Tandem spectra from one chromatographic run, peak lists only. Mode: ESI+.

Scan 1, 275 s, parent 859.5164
mass/charge | 859.513 | 857.536 | 857.032 | 856.567 | 856.505 | 855.553 | 849.024 | 827.009 | 826.505 | 451.232 | 407.210 | 397.241 | 311.207 | 291.231 | 265.164 | 247.214 | 243.152 | 221.138 | 188.101 | 177.111 | 166.088 | 165.091 | 144.074 | 133.083 | 89.054 | 87.039
Abund | 100 | 23 | 20 | 2 | 3 | 1 | 1 | 2 | 2 | 1 | 1 | 1 | 1 | 3 | 1 | 2 | 1 | 3 | 1 | 4 | 2 | 1 | 2 | 4 | 2 | 2

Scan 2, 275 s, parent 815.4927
mass/charge | 815.488 | 813.510 | 813.007 | 812.538 | 812.478 | 811.541 | 805.001 | 804.492 | 495.252 | 451.229 | 335.260 | 309.191 | 291.231 | 265.164 | 247.205 | 243.152 | 232.126 | 221.140 | 210.115 | 188.105 | 177.111 | 166.087 | 155.097 | 133.084 | 127.145 | 117.088 | 89.055 | 87.040
Abund | 100 | 20 | 21 | 1 | 3 | 2 | 2 | 2 | 1 | 1 | 1 | 1 | 3 | 2 | 1 | 1 | 1 | 2 | 1 | 1 | 5 | 2 | 1 | 6 | 1 | 1 | 4 | 2

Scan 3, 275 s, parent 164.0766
mass/charge | 164.077 | 106.033 | 105.029
Abund | 33 | 10 | 100

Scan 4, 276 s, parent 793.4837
mass/charge | 793.475 | 791.496 | 790.995 | 790.464 | 335.258 | 331.204 | 291.232 | 265.164 | 254.142 | 248.205 | 247.204 | 243.150 | 232.128 | 221.137 | 210.116 | 199.126 | 188.102 | 177.111 | 175.094 | 166.089 | 165.089 | 155.097 | 146.092 | 144.074 | 133.083 | 131.066 | 89.054 | 87.040
Abund | 100 | 14 | 14 | 4 | 1 | 1 | 5 | 3 | 1 | 1 | 2 | 2 | 1 | 2 | 1 | 2 | 1 | 8 | 1 | 2 | 1 | 1 | 1 | 1 | 8 | 2 | 5 | 2

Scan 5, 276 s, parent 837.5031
mass/charge | 837.500 | 835.524 | 835.019 | 834.489 | 833.475 | 833.435 | 827.013 | 826.510 | 804.996 | 495.249 | 335.263 | 311.207 | 291.234 | 287.173 | 276.154 | 265.165 | 254.143 | 247.206 | 243.154 | 221.135 | 193.123 | 188.100 | 177.108 | 175.094 | 147.078 | 144.075 | 133.083 | 117.090
Abund | 100 | 19 | 15 | 3 | 1 | 1 | 1 | 1 | 3 | 1 | 1 | 1 | 2 | 1 | 2 | 2 | 1 | 2 | 2 | 3 | 1 | 1 | 4 | 1 | 1 | 2 | 8 | 2

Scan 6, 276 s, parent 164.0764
mass/charge | 164.077 | 106.033 | 105.029
Abund | 38 | 11 | 100

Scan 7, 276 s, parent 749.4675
mass/charge | 747.470 | 746.968 | 746.441 | 738.459 | 335.257 | 309.191 | 291.231 | 287.177 | 265.165 | 248.206 | 247.206 | 243.152 | 221.138 | 210.116 | 199.124 | 190.117 | 177.110 | 175.095 | 166.091 | 165.090 | 155.097 | 133.083 | 131.067 | 124.076 | 121.063 | 89.054 | 87.039 | 85.096
Abund | 91 | 100 | 28 | 10 | 11 | 8 | 38 | 10 | 17 | 8 | 20 | 20 | 39 | 8 | 20 | 8 | 57 | 17 | 11 | 11 | 14 | 81 | 15 | 12 | 8 | 49 | 16 | 10

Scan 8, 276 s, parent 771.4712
mass/charge | 771.461 | 769.486 | 768.982 | 768.446 | 451.233 | 309.193 | 291.232 | 265.164 | 247.206 | 243.152 | 232.130 | 221.137 | 210.116 | 199.124 | 188.104 | 177.110 | 175.096 | 168.106 | 166.088 | 165.091 | 155.095 | 133.083 | 131.066 | 127.144 | 102.065 | 89.055 | 87.039 | 85.096
Abund | 100 | 12 | 16 | 4 | 1 | 2 | 4 | 2 | 3 | 4 | 1 | 4 | 2 | 3 | 1 | 7 | 2 | 1 | 2 | 2 | 2 | 11 | 1 | 1 | 2 | 7 | 2 | 2

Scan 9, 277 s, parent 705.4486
mass/charge | 366.140 | 365.137
Abund | 20 | 100

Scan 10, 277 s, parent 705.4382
mass/charge | 703.444 | 702.943 | 366.139 | 365.136 | 133.083
Abund | 6 | 7 | 19 | 100 | 5

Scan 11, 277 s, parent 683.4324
mass/charge | 681.434 | 680.926 | 680.399 | 366.143 | 365.138 | 335.258 | 309.193 | 291.232 | 265.165 | 248.207 | 247.205 | 243.151 | 221.138 | 209.116 | 199.124 | 177.110 | 175.095 | 166.088 | 165.089 | 155.098 | 146.091 | 133.083 | 131.067 | 127.146 | 121.060 | 89.055 | 87.037 | 85.096
Abund | 62 | 90 | 35 | 15 | 15 | 14 | 12 | 46 | 26 | 12 | 28 | 28 | 58 | 13 | 39 | 82 | 15 | 12 | 17 | 37 | 14 | 100 | 12 | 13 | 16 | 58 | 15 | 18

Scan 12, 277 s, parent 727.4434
mass/charge | 727.434 | 725.456 | 724.955 | 724.425 | 716.945 | 694.927 | 469.354 | 451.232 | 407.204 | 335.260 | 291.231 | 265.166 | 247.208 | 243.151 | 221.138 | 199.123 | 188.102 | 177.110 | 175.095 | 166.089 | 165.088 | 155.095 | 144.073 | 133.082 | 131.067 | 121.062 | 89.055 | 87.037
Abund | 100 | 10 | 13 | 3 | 1 | 1 | 2 | 1 | 1 | 1 | 4 | 2 | 2 | 2 | 4 | 2 | 1 | 5 | 1 | 2 | 1 | 1 | 1 | 7 | 1 | 1 | 3 | 1

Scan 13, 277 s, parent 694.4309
mass/charge | 692.458 | 692.415 | 691.896 | 691.462 | 691.394 | 631.870 | 495.260 | 451.230 | 407.205 | 355.228 | 333.719 | 333.218 | 311.204 | 291.232 | 289.188 | 276.157 | 254.142 | 247.206 | 232.131 | 221.139 | 210.117 | 188.102 | 177.109 | 166.089 | 144.074 | 133.083 | 131.067 | 89.054
Abund | 27 | 20 | 29 | 26 | 49 | 20 | 24 | 42 | 33 | 35 | 18 | 32 | 37 | 73 | 27 | 32 | 42 | 51 | 34 | 28 | 51 | 44 | 70 | 51 | 35 | 100 | 19 | 61

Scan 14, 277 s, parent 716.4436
mass/charge | 716.441 | 714.412 | 713.912 | 713.418 | 712.907 | 495.258 | 451.229 | 407.206 | 377.242 | 333.216 | 311.201 | 298.173 | 291.231 | 276.156 | 254.142 | 247.206 | 232.129 | 221.137 | 210.117 | 188.102 | 177.110 | 175.094 | 166.088 | 144.077 | 133.083 | 131.067 | 89.054 | 87.038
Abund | 38 | 28 | 61 | 50 | 28 | 18 | 24 | 23 | 26 | 33 | 18 | 17 | 51 | 23 | 40 | 28 | 19 | 23 | 28 | 46 | 69 | 19 | 57 | 21 | 100 | 18 | 56 | 16

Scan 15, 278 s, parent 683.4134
mass/charge | 683.409 | 681.431 | 680.929 | 680.400 | 672.920 | 672.419 | 650.407 | 335.255 | 292.238 | 291.231 | 265.164 | 247.205 | 243.151 | 221.138 | 199.125 | 177.111 | 175.095 | 166.088 | 165.087 | 155.097 | 146.091 | 133.083 | 131.067 | 127.145 | 124.078 | 89.055 | 87.039 | 85.096
Abund | 100 | 10 | 14 | 4 | 2 | 2 | 1 | 1 | 1 | 4 | 2 | 2 | 2 | 4 | 3 | 7 | 1 | 1 | 2 | 2 | 1 | 8 | 1 | 1 | 1 | 4 | 1 | 1

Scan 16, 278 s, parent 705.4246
mass/charge | 705.422 | 703.446 | 702.941 | 702.419 | 694.924 | 694.437 | 672.926 | 366.141 | 365.137 | 335.257 | 311.203 | 291.232 | 265.163 | 247.206 | 243.152 | 232.128 | 221.137 | 209.114 | 199.123 | 177.110 | 175.093 | 166.088 | 165.088 | 155.097 | 146.093 | 133.082 | 89.054 | 87.038
Abund | 100 | 11 | 11 | 3 | 1 | 1 | 1 | 2 | 9 | 1 | 1 | 5 | 3 | 4 | 2 | 1 | 3 | 1 | 2 | 5 | 1 | 1 | 1 | 1 | 1 | 7 | 4 | 2

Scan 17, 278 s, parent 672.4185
mass/charge | 672.419 | 670.392 | 669.885 | 669.382 | 495.256 | 452.233 | 451.230 | 355.228 | 333.214 | 311.201 | 291.231 | 276.155 | 265.164 | 254.142 | 247.208 | 232.131 | 221.138 | 210.115 | 188.101 | 177.110 | 166.089 | 165.089 | 147.075 | 144.076 | 133.083 | 89.055 | 87.039 | 85.096
Abund | 38 | 14 | 24 | 39 | 23 | 13 | 22 | 20 | 21 | 21 | 35 | 24 | 24 | 27 | 15 | 26 | 13 | 38 | 52 | 64 | 37 | 13 | 17 | 25 | 100 | 57 | 13 | 21

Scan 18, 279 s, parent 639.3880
mass/charge | 639.383 | 637.405 | 636.903 | 636.377 | 628.894 | 628.390 | 335.258 | 291.231 | 265.163 | 247.205 | 243.152 | 221.138 | 210.115 | 209.116 | 199.125 | 188.102 | 177.111 | 166.087 | 165.090 | 155.097 | 146.091 | 144.072 | 133.083 | 131.067 | 127.145 | 89.055 | 87.039 | 85.096
Abund | 100 | 9 | 9 | 4 | 2 | 2 | 1 | 4 | 2 | 3 | 3 | 7 | 1 | 2 | 3 | 2 | 10 | 2 | 2 | 3 | 1 | 2 | 9 | 1 | 1 | 7 | 1 | 2

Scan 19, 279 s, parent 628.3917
mass/charge | 628.384 | 625.861 | 625.358 | 565.323 | 495.258 | 451.234 | 445.367 | 407.202 | 355.226 | 333.217 | 311.704 | 311.206 | 303.231 | 291.232 | 276.155 | 254.143 | 247.206 | 232.130 | 221.137 | 210.115 | 188.102 | 177.110 | 166.087 | 144.075 | 133.083 | 89.055 | 87.039 | 85.096
Abund | 19 | 21 | 19 | 16 | 22 | 21 | 13 | 27 | 17 | 26 | 16 | 24 | 16 | 33 | 22 | 21 | 25 | 25 | 25 | 34 | 35 | 61 | 37 | 32 | 100 | 60 | 14 | 17

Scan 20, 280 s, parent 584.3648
mass/charge | 582.336 | 581.328 | 495.248 | 451.232 | 437.216 | 415.247 | 407.204 | 393.223 | 363.176 | 333.215 | 301.274 | 291.233 | 289.188 | 276.154 | 254.143 | 247.206 | 232.132 | 221.139 | 210.118 | 188.102 | 177.110 | 166.090 | 144.074 | 133.083 | 121.063 | 89.055 | 87.041 | 85.097
Abund | 41 | 100 | 11 | 8 | 7 | 11 | 10 | 8 | 8 | 12 | 8 | 21 | 12 | 11 | 14 | 12 | 13 | 12 | 15 | 18 | 43 | 12 | 12 | 67 | 10 | 50 | 7 | 20

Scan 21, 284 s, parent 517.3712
mass/charge | 517.371 | 177.107
Abund | 100 | 1

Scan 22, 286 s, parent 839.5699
mass/charge | 839.570 | 837.556 | 837.502 | 836.625 | 836.512 | 835.618
Abund | 100 | 3 | 2 | 1 | 1 | 2

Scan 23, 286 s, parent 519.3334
mass/charge | 519.333 | 517.371
Abund | 31 | 100

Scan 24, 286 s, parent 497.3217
mass/charge | 497.320 | 495.388 | 495.322 | 494.834 | 494.809 | 494.308 | 486.828 | 486.326 | 395.230 | 327.199 | 257.242 | 243.149 | 221.137 | 199.125 | 188.101 | 177.109 | 169.189 | 155.097 | 134.087 | 133.083 | 131.066 | 127.144 | 117.089 | 113.127 | 102.063 | 99.112 | 89.055 | 85.096
Abund | 100 | 5 | 2 | 2 | 1 | 3 | 2 | 1 | 1 | 3 | 1 | 1 | 4 | 1 | 1 | 7 | 1 | 2 | 1 | 12 | 1 | 2 | 1 | 2 | 1 | 2 | 8 | 2

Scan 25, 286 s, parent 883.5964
mass/charge | 883.596 | 881.567 | 881.507 | 880.647 | 879.643
Abund | 100 | 1 | 1 | 1 | 2

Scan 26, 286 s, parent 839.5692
mass/charge | 839.569 | 837.545 | 836.617 | 835.620
Abund | 100 | 1 | 1 | 1

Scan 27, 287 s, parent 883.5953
mass/charge | 883.595 | 881.648 | 880.660 | 879.643 | 133.081
Abund | 100 | 1 | 1 | 2 | 1

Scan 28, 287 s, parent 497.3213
mass/charge | 497.319 | 495.389 | 495.349 | 495.310 | 494.813 | 494.311 | 486.822 | 486.327 | 395.228 | 327.198 | 243.152 | 221.135 | 199.122 | 177.110 | 166.088 | 155.094 | 146.088 | 144.077 | 133.083 | 131.066 | 127.144 | 124.079 | 102.065 | 99.112 | 89.054 | 87.039 | 85.095 | 80.049
Abund | 100 | 2 | 1 | 1 | 3 | 3 | 1 | 1 | 1 | 2 | 1 | 3 | 1 | 10 | 2 | 2 | 1 | 1 | 13 | 1 | 1 | 1 | 1 | 1 | 8 | 1 | 3 | 1

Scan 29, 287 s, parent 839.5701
mass/charge | 839.570 | 836.617 | 835.618
Abund | 100 | 1 | 2

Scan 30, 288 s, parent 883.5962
mass/charge | 883.596 | 880.651 | 879.643 | 862.617
Abund | 100 | 1 | 2 | 1

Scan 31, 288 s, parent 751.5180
mass/charge | 751.517 | 749.502
Abund | 100 | 1

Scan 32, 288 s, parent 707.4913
mass/charge | 707.491 | 705.475
Abund | 100 | 2

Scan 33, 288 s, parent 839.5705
mass/charge | 839.570 | 836.617 | 835.613
Abund | 100 | 1 | 1

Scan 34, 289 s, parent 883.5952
mass/charge | 883.596 | 880.650 | 879.648
Abund | 100 | 1 | 2

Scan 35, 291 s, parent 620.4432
mass/charge | 620.443 | 619.440
Abund | 34 | 100

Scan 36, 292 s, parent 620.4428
mass/charge | 620.443 | 619.439
Abund | 32 | 100

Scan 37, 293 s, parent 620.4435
mass/charge | 620.443 | 540.008
Abund | 100 | 2

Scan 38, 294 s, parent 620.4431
mass/charge | 620.443 | 540.007
Abund | 100 | 3

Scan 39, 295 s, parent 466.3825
mass/charge | 466.384 | 451.367 | 421.352 | 315.289 | 284.177 | 283.174 | 272.267 | 271.264 | 239.148 | 227.238 | 221.137 | 195.121 | 183.208 | 178.114 | 177.109 | 134.085 | 133.083 | 127.144 | 117.087 | 113.129 | 111.111 | 99.112 | 90.058 | 89.055 | 85.096
Abund | 37 | 7 | 5 | 9 | 15 | 89 | 5 | 14 | 7 | 4 | 11 | 9 | 6 | 7 | 52 | 9 | 100 | 15 | 6 | 18 | 4 | 15 | 6 | 90 | 24

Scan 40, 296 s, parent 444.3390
mass/charge | 444.339 | 389.170 | 333.109 | 315.097 | 179.065
Abund | 100 | 6 | 2 | 3 | 2

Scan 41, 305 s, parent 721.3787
mass/charge | 721.376 | 719.617 | 719.491 | 719.432 | 718.557 | 718.489 | 717.562 | 717.478 | 705.427 | 689.454 | 642.496 | 641.499 | 641.468 | 601.429 | 597.469 | 412.212 | 408.186 | 407.227 | 407.188 | 367.247 | 366.143 | 365.144 | 353.216 | 338.111 | 337.106 | 256.123 | 255.118 | 193.122
Abund | 100 | 1 | 4 | 14 | 1 | 4 | 2 | 2 | 1 | 1 | 2 | 3 | 3 | 5 | 1 | 2 | 3 | 1 | 4 | 1 | 1 | 2 | 2 | 1 | 3 | 2 | 1 | 1

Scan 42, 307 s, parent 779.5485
mass/charge | 779.549 | 777.525 | 777.481 | 777.437 | 776.517 | 776.464 | 775.583 | 775.523 | 764.981 | 762.918 | 762.511 | 734.431 | 534.289 | 485.323 | 451.278 | 445.253 | 437.284 | 436.303 | 427.236 | 414.323 | 369.300 | 365.262 | 365.134 | 355.290 | 345.204 | 239.124 | 149.058 | 128.100
Abund | 100 | 5 | 5 | 3 | 5 | 5 | 3 | 4 | 1 | 1 | 1 | 1 | 1 | 2 | 2 | 2 | 1 | 3 | 1 | 1 | 2 | 3 | 2 | 1 | 1 | 1 | 1 | 1

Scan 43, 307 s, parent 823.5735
mass/charge | 823.576 | 822.023 | 821.598 | 821.549 | 821.497 | 820.552 | 820.479 | 819.544 | 819.495 | 819.448 | 793.534 | 525.345 | 440.412 | 423.728 | 415.329 | 415.283 | 414.323 | 397.229 | 396.307 | 385.207 | 369.294 | 365.140 | 291.188 | 267.947 | 243.139 | 195.122 | 148.058 | 130.047
Abund | 100 | 2 | 3 | 5 | 4 | 2 | 2 | 5 | 3 | 4 | 1 | 1 | 2 | 2 | 3 | 2 | 19 | 2 | 2 | 2 | 3 | 2 | 1 | 1 | 1 | 1 | 4 | 3

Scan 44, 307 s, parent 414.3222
mass/charge | 414.325 | 267.268 | 148.057 | 130.047 | 102.050 | 84.039
Abund | 56 | 8 | 100 | 64 | 10 | 7

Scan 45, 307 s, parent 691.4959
mass/charge | 691.497 | 689.923 | 689.477 | 689.434 | 689.386 | 689.321 | 688.479 | 687.906 | 677.456 | 675.441 | 647.222 | 575.365 | 452.275 | 451.270 | 430.239 | 425.379 | 365.146 | 347.266 | 338.107 | 318.277 | 267.185 | 267.107 | 265.153 | 256.154 | 200.133 | 184.076 | 178.114 | 119.084
Abund | 100 | 1 | 8 | 5 | 2 | 1 | 2 | 1 | 1 | 1 | 1 | 1 | 1 | 2 | 1 | 1 | 2 | 1 | 1 | 1 | 1 | 1 | 1 | 1 | 1 | 2 | 1 | 1

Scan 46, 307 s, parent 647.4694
mass/charge | 647.468 | 645.519 | 645.451 | 645.403 | 645.357 | 644.458 | 644.412 | 643.082 | 629.429 | 627.527 | 619.647 | 484.134 | 463.362 | 439.325 | 355.277 | 354.215 | 347.225 | 337.107 | 335.188 | 334.125 | 292.207 | 277.212 | 170.110 | 167.061 | 165.098 | 151.109 | 132.038 | 124.079
Abund | 100 | 1 | 13 | 8 | 1 | 4 | 3 | 1 | 2 | 1 | 1 | 1 | 1 | 2 | 2 | 1 | 1 | 15 | 2 | 1 | 1 | 1 | 2 | 1 | 1 | 2 | 1 | 1

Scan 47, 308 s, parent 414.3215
mass/charge | 414.324 | 267.269 | 149.061 | 148.057 | 130.046 | 102.050 | 84.038
Abund | 69 | 7 | 5 | 100 | 52 | 10 | 6

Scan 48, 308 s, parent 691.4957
mass/charge | 691.496 | 689.916 | 689.705 | 689.482 | 689.423 | 688.568 | 688.541 | 688.459 | 688.415 | 687.437 | 677.425 | 649.434 | 629.416 | 570.914 | 551.572 | 528.379 | 451.262 | 436.303 | 393.240 | 381.259 | 366.136 | 355.286 | 338.114 | 337.104 | 273.186 | 261.106 | 186.122 | 177.119
Abund | 100 | 1 | 1 | 3 | 3 | 1 | 1 | 3 | 1 | 1 | 1 | 1 | 1 | 1 | 1 | 1 | 1 | 1 | 1 | 1 | 1 | 2 | 1 | 1 | 1 | 1 | 1 | 1

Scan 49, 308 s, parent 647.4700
mass/charge | 647.468 | 645.540 | 645.451 | 645.392 | 645.269 | 644.450 | 630.414 | 629.450 | 629.347 | 627.423 | 517.278 | 474.332 | 457.320 | 439.320 | 409.311 | 391.272 | 365.137 | 361.238 | 351.177 | 338.117 | 337.105 | 318.103 | 241.200 | 204.026 | 201.126 | 189.175 | 180.075 | 177.120
Abund | 100 | 1 | 7 | 4 | 1 | 3 | 1 | 1 | 1 | 1 | 1 | 1 | 1 | 1 | 1 | 1 | 1 | 1 | 1 | 2 | 11 | 1 | 1 | 1 | 1 | 1 | 1 | 1

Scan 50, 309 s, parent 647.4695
mass/charge | 647.469 | 645.449 | 645.397 | 644.425 | 643.441 | 485.326 | 475.204 | 459.338 | 458.342 | 443.341 | 434.278 | 407.239 | 394.709 | 349.170 | 338.106 | 337.105 | 209.212 | 209.186 | 171.127
Abund | 100 | 3 | 3 | 1 | 1 | 1 | 1 | 1 | 1 | 1 | 1 | 1 | 1 | 1 | 1 | 7 | 1 | 1 | 1

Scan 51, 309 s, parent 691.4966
mass/charge | 691.497 | 689.428 | 688.461 | 687.475 | 687.040 | 629.423 | 573.391 | 510.406 | 487.291 | 451.268 | 401.227 | 393.226 | 369.189 | 366.127 | 365.139 | 337.101 | 311.162 | 301.218 | 227.097 | 225.107 | 199.130 | 184.076 | 163.132 | 154.085 | 149.096 | 142.066 | 133.083 | 94.069
Abund | 100 | 4 | 2 | 1 | 1 | 1 | 1 | 1 | 1 | 1 | 1 | 1 | 1 | 1 | 1 | 1 | 1 | 1 | 1 | 1 | 1 | 1 | 1 | 1 | 1 | 1 | 1 | 1

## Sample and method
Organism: Homo sapiens
Instrument: maXis
Material: skin
Clinical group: healthy
Project: DrugMetabolism
Tags: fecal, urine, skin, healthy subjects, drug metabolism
